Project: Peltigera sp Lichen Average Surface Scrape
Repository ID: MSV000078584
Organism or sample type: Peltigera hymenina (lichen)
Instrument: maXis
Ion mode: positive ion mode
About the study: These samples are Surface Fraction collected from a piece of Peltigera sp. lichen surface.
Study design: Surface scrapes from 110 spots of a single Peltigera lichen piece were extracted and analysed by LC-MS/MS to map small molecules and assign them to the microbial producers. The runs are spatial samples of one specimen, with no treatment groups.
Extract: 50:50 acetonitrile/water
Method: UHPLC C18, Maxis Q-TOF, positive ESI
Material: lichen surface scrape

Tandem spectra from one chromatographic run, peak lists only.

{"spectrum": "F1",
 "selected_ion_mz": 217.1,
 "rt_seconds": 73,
 "mz_values": [217.1, 215.1, 162.5, 172.9, 124.0, 74.6, 98.4, 157.0, 173.0, 183.9, 215.0, 67.4, 92.7, 217.2, 128.4, 153.6, 137.0, 160.0, 215.2, 70.2, 115.3, 166.6, 125.0, 197.0, 206.9, 215.1, 199.1, 186.9],
 "intensity_values": [100, 14, 7, 6, 6, 6, 6, 5, 5, 5, 5, 5, 5, 5, 5, 5, 5, 5, 5, 4, 4, 4, 4, 4, 4, 4, 4, 4]}

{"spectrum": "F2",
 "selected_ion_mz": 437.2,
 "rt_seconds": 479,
 "mz_values": [437.2, 328.3, 426.6, 361.0, 385.0, 241.0, 221.5, 108.0, 301.2, 412.8, 270.2, 362.5, 372.4, 407.9, 436.8, 437.0, 167.3, 225.4, 249.2, 104.4, 255.0, 251.1, 319.9, 348.9, 352.9, 391.1, 324.5, 339.3],
 "intensity_values": [100, 6, 5, 5, 5, 4, 4, 4, 4, 4, 4, 4, 4, 4, 4, 4, 4, 4, 4, 3, 3, 3, 3, 3, 3, 3, 3, 3]}

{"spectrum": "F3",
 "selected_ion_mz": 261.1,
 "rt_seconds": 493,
 "mz_values": [261.1, 115.2, 261.0, 138.0, 114.9, 128.9, 105.6, 147.1, 177.4, 258.0, 165.9, 149.8, 226.1, 142.8, 129.1, 144.0, 193.3, 153.1, 214.9, 259.2, 261.2],
 "intensity_values": [100, 11, 10, 9, 9, 9, 9, 9, 9, 9, 9, 8, 8, 7, 7, 7, 7, 7, 7, 7, 5]}

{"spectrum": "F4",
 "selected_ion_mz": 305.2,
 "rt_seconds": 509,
 "mz_values": [305.2, 236.4, 305.2, 225.9, 227.9, 263.9, 229.8, 260.4, 108.0, 247.0, 258.9, 111.3, 220.9, 253.0, 286.9, 207.3, 305.1, 114.3, 236.0, 289.9, 214.0, 238.9, 304.9, 282.9],
 "intensity_values": [100, 13, 13, 12, 11, 10, 10, 9, 9, 9, 9, 9, 8, 8, 8, 8, 8, 8, 8, 8, 8, 7, 7, 6]}

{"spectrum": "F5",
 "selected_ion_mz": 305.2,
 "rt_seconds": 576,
 "mz_values": [305.2, 227.9, 263.9, 192.0, 227.4, 305.2, 164.0, 282.0, 185.0, 281.9, 286.5, 193.0, 65.6, 242.9, 261.1, 237.9, 247.9, 215.9, 249.6, 265.9, 151.0, 146.1, 262.9],
 "intensity_values": [100, 13, 12, 10, 9, 8, 8, 8, 8, 8, 8, 7, 7, 7, 7, 7, 7, 7, 7, 7, 6, 6, 6]}

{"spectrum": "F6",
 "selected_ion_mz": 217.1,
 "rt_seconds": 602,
 "mz_values": [217.1, 217.1, 215.1, 85.4, 156.5, 217.0, 169.0, 114.4, 205.9, 170.7, 117.9, 183.0, 75.1, 113.5, 156.9, 59.5, 111.2, 123.7, 211.9, 104.0, 95.0, 217.0, 183.1, 194.9, 96.7, 156.1, 214.3, 119.0],
 "intensity_values": [100, 15, 9, 7, 7, 7, 6, 6, 6, 6, 6, 6, 6, 6, 6, 5, 5, 5, 5, 5, 5, 5, 5, 5, 5, 5, 5, 5]}

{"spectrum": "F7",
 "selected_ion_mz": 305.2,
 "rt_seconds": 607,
 "mz_values": [305.2, 289.1, 255.4, 220.5, 244.1, 305.1, 171.1, 281.9, 305.2, 235.6, 60.1, 126.7, 189.9, 288.1, 91.9, 165.0, 258.9, 285.9, 97.8, 135.0, 190.9, 269.9, 283.9, 286.3, 244.8, 298.9, 272.5, 209.1],
 "intensity_values": [100, 10, 10, 7, 7, 7, 7, 7, 7, 7, 7, 7, 7, 7, 7, 6, 6, 6, 6, 6, 6, 6, 6, 6, 6, 5, 5, 5]}

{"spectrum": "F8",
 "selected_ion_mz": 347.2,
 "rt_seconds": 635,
 "mz_values": [347.2, 213.5, 276.5, 116.1, 256.9, 289.4, 319.3, 345.2, 263.6, 347.3, 179.4, 185.7, 229.9, 293.4, 49.8, 112.7, 66.8, 186.1, 197.1, 205.2, 248.8, 249.9, 309.6, 322.1, 158.4, 179.2, 190.8, 144.0],
 "intensity_values": [100, 4, 3, 3, 3, 3, 3, 3, 3, 3, 3, 3, 3, 3, 3, 3, 3, 3, 3, 3, 3, 3, 3, 3, 3, 3, 3, 3]}

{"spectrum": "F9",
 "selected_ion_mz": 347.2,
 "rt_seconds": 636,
 "mz_values": [347.2, 246.4, 247.9, 103.2, 240.9, 339.4, 186.5, 283.7, 183.1, 121.2, 151.5, 316.5, 169.6, 290.1, 226.9, 131.1, 235.9, 164.7, 263.2, 209.1, 237.6, 247.6, 297.7, 304.9, 328.2, 339.5, 52.5, 217.5],
 "intensity_values": [100, 4, 3, 3, 3, 3, 3, 3, 3, 3, 3, 3, 3, 3, 3, 3, 3, 3, 3, 2, 2, 2, 2, 2, 2, 2, 2, 2]}

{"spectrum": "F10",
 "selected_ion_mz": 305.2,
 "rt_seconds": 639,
 "mz_values": [305.2, 263.9, 261.8, 158.6, 140.5, 285.2, 257.0, 187.9, 257.1, 245.9, 271.4, 133.1, 279.0, 187.0, 259.4, 288.2, 287.1, 282.9, 130.1, 209.9, 243.0, 273.2, 91.7, 281.6, 131.6, 176.7, 305.2],
 "intensity_values": [100, 13, 10, 9, 9, 8, 8, 8, 8, 8, 8, 7, 7, 7, 7, 7, 7, 6, 6, 6, 6, 6, 6, 6, 6, 6, 5]}

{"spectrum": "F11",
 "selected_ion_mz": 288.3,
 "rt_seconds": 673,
 "mz_values": [288.3, 247.9, 91.1, 134.1, 266.9, 178.9, 121.1, 284.5, 82.6, 225.4, 148.3, 282.0, 261.0, 283.5, 274.2, 242.0, 269.2, 116.0, 155.3, 149.1, 192.9, 106.1],
 "intensity_values": [100, 11, 11, 9, 9, 9, 9, 9, 8, 8, 8, 8, 7, 7, 7, 7, 7, 6, 6, 6, 6, 5]}

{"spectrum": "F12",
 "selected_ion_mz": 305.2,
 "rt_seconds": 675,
 "mz_values": [305.2, 167.5, 190.7, 110.5, 206.6, 261.2, 280.9, 172.9, 208.9, 226.9, 245.9, 189.1, 288.8, 57.1, 260.9, 220.2, 72.8, 190.1, 305.2, 251.9, 128.6, 189.5, 200.1, 282.9, 292.8, 101.8, 170.6, 263.9],
 "intensity_values": [100, 11, 8, 7, 7, 7, 6, 6, 6, 6, 6, 6, 6, 6, 6, 6, 6, 6, 6, 5, 5, 5, 5, 5, 5, 5, 5, 5]}

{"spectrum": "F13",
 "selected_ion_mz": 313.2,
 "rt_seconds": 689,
 "mz_values": [313.2, 311.3, 310.3, 112.2, 284.1, 267.2, 195.0, 275.6, 193.4, 310.3, 219.1, 230.0, 219.1, 287.9, 270.9, 302.2, 313.1, 273.9],
 "intensity_values": [100, 15, 14, 11, 11, 10, 9, 9, 9, 8, 8, 8, 8, 8, 7, 7, 7, 5]}

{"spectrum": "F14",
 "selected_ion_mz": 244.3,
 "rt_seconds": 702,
 "mz_values": [244.3, 242.3, 112.5, 148.8, 107.0, 177.0, 196.4, 85.0, 244.3, 223.1, 200.0, 226.1, 81.4, 205.0, 124.1, 159.0, 180.9, 240.9, 244.2, 102.9, 164.2, 120.1, 244.4, 46.8, 131.0, 210.2, 227.3, 244.2],
 "intensity_values": [100, 15, 7, 7, 6, 6, 6, 6, 6, 6, 6, 6, 5, 5, 5, 5, 5, 5, 5, 5, 5, 5, 5, 4, 4, 4, 4, 4]}

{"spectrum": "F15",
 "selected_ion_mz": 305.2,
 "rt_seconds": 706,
 "mz_values": [305.2, 305.2, 245.9, 235.4, 144.3, 257.3, 118.1, 179.4, 216.4, 99.7, 276.8, 70.2, 136.2, 72.2, 261.4, 238.9, 262.9, 47.7, 143.1, 280.8, 105.2, 255.9, 233.3, 132.5, 172.1, 173.1, 279.4, 305.3],
 "intensity_values": [100, 10, 10, 8, 7, 7, 7, 7, 6, 6, 6, 6, 6, 6, 6, 5, 5, 5, 5, 5, 5, 5, 5, 5, 5, 5, 5, 5]}

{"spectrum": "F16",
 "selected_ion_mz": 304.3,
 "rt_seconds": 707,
 "mz_values": [304.3, 256.3, 304.2, 261.9, 156.7, 259.9, 240.0, 76.2, 304.2, 230.4, 240.0, 55.7, 164.1, 243.7, 262.3, 302.2, 200.8, 243.5, 265.3, 83.5, 88.5, 304.3, 190.4, 273.4, 80.6, 200.1, 131.1, 270.9],
 "intensity_values": [100, 17, 6, 3, 3, 3, 3, 3, 3, 3, 3, 3, 3, 3, 3, 3, 2, 2, 2, 2, 2, 2, 2, 2, 2, 2, 2, 2]}

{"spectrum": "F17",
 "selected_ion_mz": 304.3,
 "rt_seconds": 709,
 "mz_values": [304.3, 256.3, 257.3, 118.1, 275.0, 193.2, 296.4, 214.3, 185.0, 229.3, 257.2, 125.6, 264.9, 258.4, 254.6, 182.6, 188.2, 199.7, 189.4, 67.9, 288.2, 297.6, 301.7, 46.3, 118.2, 266.2, 122.1, 167.2],
 "intensity_values": [100, 16, 9, 6, 4, 4, 4, 3, 3, 3, 3, 3, 3, 3, 3, 3, 3, 3, 3, 3, 3, 3, 3, 3, 3, 3, 3, 3]}

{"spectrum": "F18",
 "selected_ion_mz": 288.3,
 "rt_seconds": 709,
 "mz_values": [288.3, 286.3, 128.4, 157.9, 156.4, 188.9, 245.9, 183.1, 264.9, 270.3, 278.7, 106.1, 262.9, 62.5, 209.0, 246.0, 250.1, 55.1, 104.0, 151.5, 211.4, 115.0, 203.2, 273.2, 268.3, 226.3, 271.3, 275.8],
 "intensity_values": [100, 11, 11, 9, 9, 8, 8, 8, 8, 8, 8, 8, 8, 7, 7, 7, 7, 7, 7, 7, 7, 7, 7, 7, 6, 6, 6, 6]}

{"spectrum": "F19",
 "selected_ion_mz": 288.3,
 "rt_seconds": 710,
 "mz_values": [288.3, 270.3, 212.1, 264.9, 110.1, 212.7, 186.4, 241.8, 87.5, 189.0, 65.6, 226.2, 226.3, 285.3, 106.1, 233.1, 263.9],
 "intensity_values": [100, 11, 8, 7, 7, 7, 6, 6, 6, 6, 6, 6, 6, 6, 5, 5, 5]}

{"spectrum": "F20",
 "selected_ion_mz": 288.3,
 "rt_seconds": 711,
 "mz_values": [288.3, 268.3, 194.1, 242.2, 288.2, 155.3, 286.3, 93.0, 240.5, 198.1, 134.9, 113.1, 159.0, 186.4, 269.2, 79.5, 218.9, 227.2, 265.0, 84.2, 161.0, 146.5, 158.7, 244.9, 269.3, 286.1, 227.1, 263.9],
 "intensity_values": [100, 15, 13, 11, 11, 11, 11, 10, 10, 9, 9, 9, 9, 9, 9, 8, 8, 8, 8, 8, 8, 7, 7, 7, 7, 7, 6, 6]}

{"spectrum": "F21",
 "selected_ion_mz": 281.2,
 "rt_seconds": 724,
 "mz_values": [281.2, 171.1, 160.1, 184.4, 220.6, 279.1, 212.8, 281.1, 269.5, 58.0, 150.9, 167.9, 256.9, 153.6, 202.0, 137.6, 177.8, 233.1, 246.9, 262.8, 169.8, 219.1, 261.0, 155.1, 55.3, 281.3, 226.1, 188.9],
 "intensity_values": [100, 17, 6, 6, 6, 6, 6, 6, 6, 5, 5, 5, 5, 5, 5, 5, 5, 5, 5, 5, 4, 4, 4, 4, 4, 4, 4, 4]}

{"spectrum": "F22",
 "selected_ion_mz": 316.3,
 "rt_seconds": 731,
 "mz_values": [316.3, 258.1, 123.1, 85.3, 228.9, 314.3, 189.7, 106.1, 276.9, 316.2, 314.2, 132.9, 191.6, 227.0, 237.3, 308.2, 314.3, 204.8, 296.9, 130.8, 157.6, 269.0, 295.9, 73.9, 275.9, 99.0, 129.1, 170.9],
 "intensity_values": [100, 8, 7, 7, 7, 7, 7, 6, 6, 6, 6, 6, 6, 6, 6, 6, 6, 6, 6, 6, 5, 5, 5, 5, 5, 5, 5, 5]}

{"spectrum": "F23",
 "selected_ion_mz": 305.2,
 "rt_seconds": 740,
 "mz_values": [305.2, 247.9, 195.5, 140.0, 167.8, 124.0, 115.6, 101.9, 261.9, 207.9, 303.2, 202.7, 141.1, 266.3, 304.9, 262.4, 305.3, 257.1, 300.8, 272.3, 305.1, 235.2, 262.9, 301.8, 303.3, 229.9, 245.1, 275.5],
 "intensity_values": [100, 6, 5, 5, 5, 5, 5, 5, 5, 4, 4, 4, 4, 4, 4, 4, 4, 4, 4, 4, 4, 4, 4, 3, 3, 3, 3, 3]}

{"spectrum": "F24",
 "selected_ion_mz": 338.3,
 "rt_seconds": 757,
 "mz_values": [338.3, 301.0, 292.5, 319.3, 240.2, 273.9, 336.3, 66.3, 67.7, 189.0, 245.7, 297.9, 299.0, 319.2, 79.6, 335.3, 338.2],
 "intensity_values": [100, 10, 10, 9, 8, 8, 8, 7, 7, 7, 7, 7, 7, 7, 7, 7, 6]}

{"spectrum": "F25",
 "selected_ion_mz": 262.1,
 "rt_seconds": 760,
 "mz_values": [262.1, 76.4, 121.5, 94.5, 231.9, 155.9, 55.1, 161.4, 220.1, 262.2, 58.7, 158.2, 49.4, 123.8, 190.9, 258.6, 51.1, 115.3, 219.0, 260.1, 262.2, 64.4, 103.5, 146.9, 124.4, 146.6, 243.8, 177.2],
 "intensity_values": [100, 28, 28, 26, 26, 25, 24, 23, 23, 23, 23, 21, 20, 20, 20, 20, 19, 19, 19, 19, 19, 18, 18, 18, 17, 17, 17, 16]}

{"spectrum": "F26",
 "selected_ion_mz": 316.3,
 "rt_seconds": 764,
 "mz_values": [316.3, 285.5, 316.3, 133.0, 229.1, 127.1, 219.1, 230.4, 272.0, 281.4, 105.0, 314.2, 316.2, 311.1, 106.1, 169.3, 240.1, 254.3, 273.9, 191.0, 201.1, 209.9, 255.9, 265.9, 174.9, 195.1, 314.3],
 "intensity_values": [100, 10, 10, 8, 8, 8, 8, 8, 7, 7, 7, 7, 7, 7, 6, 6, 6, 6, 6, 6, 6, 6, 6, 6, 6, 6, 5]}

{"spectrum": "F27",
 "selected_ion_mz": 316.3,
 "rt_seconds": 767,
 "mz_values": [316.3, 298.3, 238.5, 204.5, 245.9, 110.8, 276.9, 249.1, 56.5, 281.2, 296.3, 198.3, 187.2, 275.5, 97.6, 245.1, 295.1, 249.9, 141.1, 299.3, 316.2, 139.1, 172.1, 293.9, 251.2, 314.3, 102.1, 172.7],
 "intensity_values": [100, 17, 15, 12, 12, 11, 11, 11, 10, 10, 10, 10, 10, 10, 9, 9, 9, 9, 9, 9, 9, 8, 8, 8, 8, 8, 8, 8]}

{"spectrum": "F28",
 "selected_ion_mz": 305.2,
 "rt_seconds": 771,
 "mz_values": [305.2, 245.1, 279.8, 219.7, 56.5, 185.2, 84.9, 99.1, 119.7, 213.5, 63.7, 246.0, 110.2, 241.9, 248.9, 194.9, 186.4, 212.2, 275.0, 231.3, 154.3, 294.6, 60.8, 194.0, 131.5, 254.3, 280.9, 302.9],
 "intensity_values": [100, 14, 8, 8, 7, 6, 6, 6, 6, 6, 6, 5, 5, 5, 5, 5, 5, 5, 5, 5, 5, 5, 5, 4, 4, 4, 4, 4]}

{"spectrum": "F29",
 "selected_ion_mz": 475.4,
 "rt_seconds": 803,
 "mz_values": [249.2, 250.2, 178.6, 157.7, 156.2, 251.2, 288.8, 84.8, 191.8, 435.8, 249.0, 321.3, 400.2, 61.8, 136.5, 461.5, 194.0, 214.8, 415.1, 157.1, 439.4, 451.2, 461.4, 203.1, 410.3, 249.6],
 "intensity_values": [100, 26, 11, 9, 8, 8, 7, 7, 7, 7, 6, 6, 6, 6, 6, 6, 6, 6, 6, 5, 5, 5, 5, 5, 5, 3]}

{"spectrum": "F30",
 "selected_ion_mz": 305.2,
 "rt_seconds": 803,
 "mz_values": [305.2, 249.2, 305.3, 297.9, 263.1, 184.5, 139.0, 280.9, 235.4, 101.0, 119.7, 113.1, 113.3, 130.4, 154.0, 223.0, 85.6, 119.4, 173.1, 193.5, 267.3, 305.2, 108.3, 193.1],
 "intensity_values": [100, 20, 7, 6, 6, 6, 6, 5, 5, 5, 5, 4, 4, 4, 4, 4, 4, 4, 4, 4, 4, 4, 4, 4]}

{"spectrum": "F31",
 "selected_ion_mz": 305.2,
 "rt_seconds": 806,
 "mz_values": [305.2, 249.2, 135.2, 128.8, 48.6, 73.9, 224.2, 145.8, 263.1, 60.1, 190.9, 205.8, 239.0, 125.1, 134.8, 249.8, 153.3, 161.9, 205.6, 259.9, 290.2, 293.6, 215.9, 265.2, 59.0, 227.9, 70.0, 120.6],
 "intensity_values": [100, 10, 8, 7, 7, 6, 6, 6, 5, 5, 5, 5, 5, 5, 5, 5, 5, 5, 5, 5, 5, 5, 5, 5, 5, 5, 4, 4]}

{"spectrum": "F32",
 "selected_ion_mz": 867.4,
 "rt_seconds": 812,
 "mz_values": [453.2, 454.2, 455.2, 456.2, 263.6, 446.5, 209.9, 395.4, 453.2, 452.0, 453.9, 519.6, 632.0, 131.2, 354.1, 406.1, 439.0, 317.4, 341.5, 452.4, 735.5, 264.5, 380.6, 367.5, 557.6, 437.2, 237.8, 397.0],
 "intensity_values": [100, 32, 14, 6, 4, 3, 3, 3, 3, 3, 3, 3, 3, 3, 3, 3, 3, 3, 3, 3, 3, 3, 3, 2, 2, 2, 2, 2]}

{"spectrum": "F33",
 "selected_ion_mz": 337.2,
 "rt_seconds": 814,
 "mz_values": [337.2, 239.2, 240.2, 282.0, 170.8, 254.1, 267.2, 100.5, 116.4, 153.6, 337.3, 137.7, 319.1, 77.6, 311.2, 284.6, 245.1, 335.2, 125.4, 192.0, 195.9, 306.0, 236.1, 230.9, 274.1, 151.9, 254.5, 256.6],
 "intensity_values": [100, 12, 3, 2, 2, 2, 2, 2, 2, 2, 2, 2, 2, 2, 2, 2, 2, 2, 2, 2, 2, 2, 2, 2, 2, 2, 2, 2]}

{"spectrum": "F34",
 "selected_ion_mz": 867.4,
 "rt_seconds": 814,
 "mz_values": [453.2, 454.2, 455.2, 126.4, 517.1, 234.6, 135.1, 453.2, 467.1, 244.8, 375.1, 453.1, 168.5, 188.5, 208.4, 443.2, 453.0, 300.2, 437.2, 103.7, 129.0, 225.5, 438.2, 455.1, 202.9, 825.0, 456.2, 354.8],
 "intensity_values": [100, 38, 21, 5, 4, 4, 4, 4, 4, 4, 4, 4, 3, 3, 3, 3, 3, 3, 3, 3, 3, 3, 3, 3, 3, 3, 3, 3]}

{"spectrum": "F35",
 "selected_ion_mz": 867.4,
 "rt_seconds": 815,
 "mz_values": [453.2, 454.2, 455.2, 453.9, 369.0, 223.5, 408.2, 456.3, 457.2, 468.3, 121.0, 273.9, 284.0, 227.9, 307.9, 456.2, 448.4, 450.9, 451.9, 290.5, 726.7, 452.3],
 "intensity_values": [100, 43, 15, 7, 7, 7, 7, 7, 6, 6, 6, 6, 6, 6, 5, 5, 5, 5, 5, 5, 5, 5]}

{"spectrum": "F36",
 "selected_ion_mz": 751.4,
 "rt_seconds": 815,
 "mz_values": [337.2, 437.2, 338.2, 438.2, 439.2, 238.6, 620.0, 223.2, 253.1, 212.3, 317.8, 282.3, 214.5, 337.5, 143.1, 332.8, 101.6, 338.2, 163.8, 710.9, 182.9, 438.4, 438.3, 681.0, 748.5, 227.6, 290.7, 81.8],
 "intensity_values": [100, 44, 23, 12, 6, 4, 4, 3, 3, 3, 3, 3, 3, 3, 3, 3, 3, 3, 3, 3, 3, 3, 3, 3, 3, 3, 3, 2]}

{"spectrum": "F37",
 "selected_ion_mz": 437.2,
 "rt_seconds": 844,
 "mz_values": [437.2, 357.3, 421.4, 422.4, 437.1, 303.7, 213.6, 309.9, 364.6, 416.7, 184.9, 419.4, 327.1, 310.2, 434.3, 332.2, 211.1, 383.3, 336.2, 418.8, 315.3, 415.2, 219.2, 411.8, 237.1, 278.3, 351.8, 435.3],
 "intensity_values": [100, 26, 19, 12, 10, 10, 9, 9, 8, 8, 8, 8, 8, 8, 8, 8, 7, 7, 7, 7, 7, 7, 7, 7, 6, 6, 6, 6]}

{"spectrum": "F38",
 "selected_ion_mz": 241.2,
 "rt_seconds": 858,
 "mz_values": [241.2, 239.2, 122.3, 137.1, 52.6, 144.1, 241.5, 133.1, 171.5, 214.2, 186.3, 232.9, 237.4, 151.2, 119.2, 201.9, 210.0, 60.5, 104.2, 160.0, 177.1, 53.8, 238.9],
 "intensity_values": [100, 12, 7, 7, 7, 7, 6, 6, 6, 6, 6, 6, 6, 5, 5, 5, 5, 5, 5, 5, 5, 4, 4]}

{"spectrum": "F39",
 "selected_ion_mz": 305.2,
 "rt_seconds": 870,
 "mz_values": [305.2, 107.8, 164.6, 51.9, 134.4, 87.0, 166.8, 205.9, 258.0, 303.1, 96.2, 280.9, 281.2, 212.3, 71.7, 127.3, 169.4, 220.4, 210.2, 278.2, 169.1, 195.0, 220.9, 251.2, 144.5, 196.3, 283.9, 299.9],
 "intensity_values": [100, 6, 5, 5, 5, 4, 4, 4, 4, 4, 4, 4, 4, 4, 4, 4, 4, 4, 4, 4, 4, 3, 3, 3, 3, 3, 3, 3]}

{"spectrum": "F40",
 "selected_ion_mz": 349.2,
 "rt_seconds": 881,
 "mz_values": [349.2, 323.1, 259.2, 184.3, 184.7, 53.9, 234.1, 250.0, 203.2, 233.4, 330.9, 347.2, 163.1, 175.2, 276.6, 147.1, 151.1, 204.8, 349.1, 173.3, 281.9, 287.2, 347.1, 161.0, 291.2, 169.1, 247.0, 343.9],
 "intensity_values": [100, 6, 6, 6, 6, 5, 5, 5, 4, 4, 4, 4, 4, 4, 4, 4, 4, 4, 4, 4, 4, 4, 4, 4, 4, 4, 4, 4]}

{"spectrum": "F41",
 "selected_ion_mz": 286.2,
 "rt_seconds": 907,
 "mz_values": [286.2, 217.8, 126.9, 134.1, 122.9, 231.0, 257.1, 219.9, 271.5, 271.0, 103.1, 284.1, 217.1, 223.1, 252.1, 160.9, 201.2, 220.9, 131.1, 225.1, 246.7, 261.1, 279.9, 93.2, 189.9, 217.9, 236.5, 286.2],
 "intensity_values": [100, 40, 34, 34, 33, 31, 30, 29, 29, 28, 27, 27, 27, 27, 27, 26, 25, 25, 25, 24, 23, 23, 23, 23, 23, 23, 23, 23]}

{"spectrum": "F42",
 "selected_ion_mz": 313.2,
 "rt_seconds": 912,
 "mz_values": [313.2, 138.3, 127.2, 313.2, 271.3, 208.9, 149.0, 185.5, 174.9, 227.0, 223.9, 111.1, 151.0, 163.0, 247.0, 275.0, 226.6, 293.1, 174.6, 191.0, 102.1, 271.0],
 "intensity_values": [100, 10, 8, 7, 7, 7, 7, 7, 6, 6, 6, 6, 6, 6, 6, 6, 6, 6, 5, 5, 5, 5]}

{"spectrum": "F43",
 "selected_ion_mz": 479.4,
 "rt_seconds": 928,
 "mz_values": [479.4, 461.4, 321.3, 462.4, 421.4, 422.4, 225.1, 322.3, 188.0, 423.4, 479.3, 209.2, 126.1, 164.3, 239.0, 383.6, 125.1, 169.1, 227.2, 447.2, 453.1, 142.9, 155.6, 463.4, 151.4, 462.5, 323.3, 379.1],
 "intensity_values": [100, 26, 19, 16, 10, 9, 7, 6, 6, 6, 6, 5, 5, 5, 5, 5, 5, 5, 4, 4, 4, 4, 4, 4, 4, 4, 4, 4]}

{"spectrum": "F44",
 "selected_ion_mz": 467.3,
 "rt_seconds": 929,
 "mz_values": [467.3, 223.1, 447.4, 59.9, 109.1, 420.6, 467.4, 245.1, 464.4, 221.4, 257.0, 265.1, 271.2, 300.1, 114.0, 181.1, 465.2, 359.0, 411.4, 397.7, 323.1, 299.1, 350.7, 445.2, 72.6, 421.9, 465.4],
 "intensity_values": [100, 16, 12, 10, 10, 9, 8, 8, 8, 7, 7, 7, 7, 7, 7, 7, 7, 7, 7, 6, 6, 6, 6, 6, 6, 6, 5]}

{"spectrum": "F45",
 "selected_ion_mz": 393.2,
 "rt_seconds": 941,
 "mz_values": [393.2, 393.3, 384.9, 328.2, 370.6, 225.1, 331.2, 157.0, 355.0, 149.0, 301.2, 303.0, 373.3, 321.1, 351.2, 272.2, 348.2, 351.0, 299.1, 331.3, 391.3],
 "intensity_values": [100, 12, 9, 8, 8, 8, 7, 6, 6, 6, 6, 6, 6, 6, 6, 6, 6, 6, 5, 5, 4]}

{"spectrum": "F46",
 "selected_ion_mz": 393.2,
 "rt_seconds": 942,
 "mz_values": [393.2, 78.3, 349.3, 391.3, 102.3, 310.3, 305.2, 189.8, 317.2, 346.1, 51.0, 314.2, 388.8, 236.0, 351.0, 326.1, 61.8, 287.7, 122.9, 257.9, 393.3, 390.3],
 "intensity_values": [100, 12, 11, 9, 9, 8, 8, 7, 7, 7, 7, 7, 7, 7, 7, 6, 6, 6, 6, 5, 5, 5]}

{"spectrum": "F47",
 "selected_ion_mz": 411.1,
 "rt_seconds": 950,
 "mz_values": [411.1, 409.4, 204.2, 231.7, 358.3, 217.2, 69.1, 106.3, 281.4, 274.0, 332.1, 334.7, 138.8, 281.5, 123.1, 266.8, 395.5, 177.2, 179.1, 225.3, 266.3, 410.8, 411.5, 267.0, 232.1, 365.2, 135.0, 364.2],
 "intensity_values": [100, 5, 5, 4, 4, 4, 4, 4, 4, 4, 4, 4, 3, 3, 3, 3, 3, 3, 3, 3, 3, 3, 3, 3, 3, 3, 3, 3]}

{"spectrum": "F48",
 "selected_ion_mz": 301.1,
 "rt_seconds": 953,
 "mz_values": [301.1, 246.1, 184.5, 186.9, 112.7, 59.3, 60.9, 254.2, 200.1, 218.7, 232.9, 260.0, 225.5, 98.5, 245.1, 267.0, 231.1, 266.4, 299.2, 106.4, 265.6, 299.1, 169.2, 188.0, 189.3, 281.0, 108.5, 283.0],
 "intensity_values": [100, 6, 4, 3, 3, 3, 3, 3, 3, 3, 3, 3, 3, 3, 3, 3, 2, 2, 2, 2, 2, 2, 2, 2, 2, 2, 2, 2]}

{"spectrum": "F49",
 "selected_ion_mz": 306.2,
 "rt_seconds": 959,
 "mz_values": [306.2, 149.0, 139.4, 51.2, 111.8, 176.8, 243.9, 296.9, 148.8, 59.0, 235.5, 233.0, 288.6, 238.9, 222.0, 279.2, 150.0, 172.0, 185.2, 59.1, 292.5, 288.4, 291.1, 55.5, 160.3, 304.1, 207.2, 299.3],
 "intensity_values": [100, 64, 13, 13, 13, 12, 12, 12, 12, 12, 12, 11, 11, 11, 10, 10, 10, 10, 10, 10, 10, 10, 10, 10, 10, 9, 9, 9]}

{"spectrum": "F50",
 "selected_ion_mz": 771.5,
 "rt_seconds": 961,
 "mz_values": [771.5, 493.3, 284.1, 226.9, 470.2, 337.2, 370.8, 771.3, 183.0, 482.1, 560.4, 449.8, 254.5, 302.1, 519.3, 301.1, 659.7, 523.1, 493.0, 530.3, 279.7, 336.9, 379.3, 639.7, 723.9, 769.5, 430.9],
 "intensity_values": [100, 30, 10, 10, 9, 8, 8, 8, 8, 8, 8, 7, 7, 7, 7, 7, 7, 7, 7, 7, 6, 6, 6, 6, 6, 5, 4]}

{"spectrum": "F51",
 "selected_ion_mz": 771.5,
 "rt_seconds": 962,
 "mz_values": [771.5, 493.3, 519.3, 227.0, 431.9, 520.3, 433.8, 312.1, 656.3, 760.7, 491.8, 519.3, 335.3, 468.0, 479.0, 771.8, 495.3, 575.4, 173.1, 342.2, 235.1, 349.9, 136.2, 320.4, 742.7, 494.3],
 "intensity_values": [100, 21, 15, 10, 9, 9, 9, 8, 8, 8, 8, 8, 7, 7, 7, 7, 7, 7, 7, 7, 7, 7, 6, 6, 6, 4]}
